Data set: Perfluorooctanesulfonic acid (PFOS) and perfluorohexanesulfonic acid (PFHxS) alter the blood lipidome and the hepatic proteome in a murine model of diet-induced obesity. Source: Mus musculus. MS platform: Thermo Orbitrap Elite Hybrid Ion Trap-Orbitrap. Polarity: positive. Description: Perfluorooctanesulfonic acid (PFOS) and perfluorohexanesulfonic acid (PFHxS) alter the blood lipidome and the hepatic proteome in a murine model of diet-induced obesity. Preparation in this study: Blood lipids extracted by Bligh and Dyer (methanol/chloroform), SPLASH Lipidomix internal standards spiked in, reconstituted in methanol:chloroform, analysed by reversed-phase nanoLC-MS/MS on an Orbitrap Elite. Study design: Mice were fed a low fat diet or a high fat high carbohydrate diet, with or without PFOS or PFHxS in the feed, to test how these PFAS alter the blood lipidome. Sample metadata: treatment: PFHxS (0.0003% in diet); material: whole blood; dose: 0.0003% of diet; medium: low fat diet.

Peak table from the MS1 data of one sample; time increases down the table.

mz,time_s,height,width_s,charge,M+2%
853.248,2676,1.9e3,28,1,-
355.339,2676,1.9e3,40,-,-
551.502,2676,1.6e3,36,-,-
355.534,2676,1.6e3,21,-,-
782.568,2676,1.6e3,20,-,-
354.632,2676,1.6e3,40,-,-
691.713,2676,1.3e3,25,-,-
876.179,2676,1.3e3,151,-,-
354.587,2676,1.3e3,61,-,-
386.969,2676,1.1e3,47,-,-
476.040,2676,1.0e3,79,-,-
787.109,2676,1.0e3,78,-,-
550.627,2676,9.9e2,27,-,-
784.186,2676,9.7e2,40,-,-
495.265,2676,9.3e2,37,-,-
811.603,2676,7.8e2,32,-,-
392.293,2680,1.0e4,32,1,-
758.568,2680,9.6e3,30,1,-
760.199,2680,6.6e3,30,1,41
753.612,2680,6.4e3,27,1,-
593.156,2680,5.9e3,20,-,-
527.158,2680,5.8e3,23,1,-
734.568,2680,5.7e3,32,1,-
746.604,2680,4.9e3,27,1,-
365.265,2680,4.0e3,17,-,-
383.331,2680,3.9e3,34,1,-
784.583,2680,3.8e3,30,1,-
577.517,2680,3.5e3,32,1,-
654.123,2680,3.1e3,37,1,-
364.260,2680,3.1e3,32,-,-
506.086,2680,3.0e3,38,-,-
693.115,2680,3.0e3,34,1,39
605.548,2680,2.9e3,37,1,-
718.573,2680,2.8e3,27,-,-
913.192,2680,2.7e3,30,1,70
908.237,2680,2.6e3,32,-,-
746.568,2680,2.5e3,30,1,-
720.588,2680,2.4e3,29,-,-
603.156,2680,2.3e3,23,-,-
420.993,2680,2.2e3,36,-,-
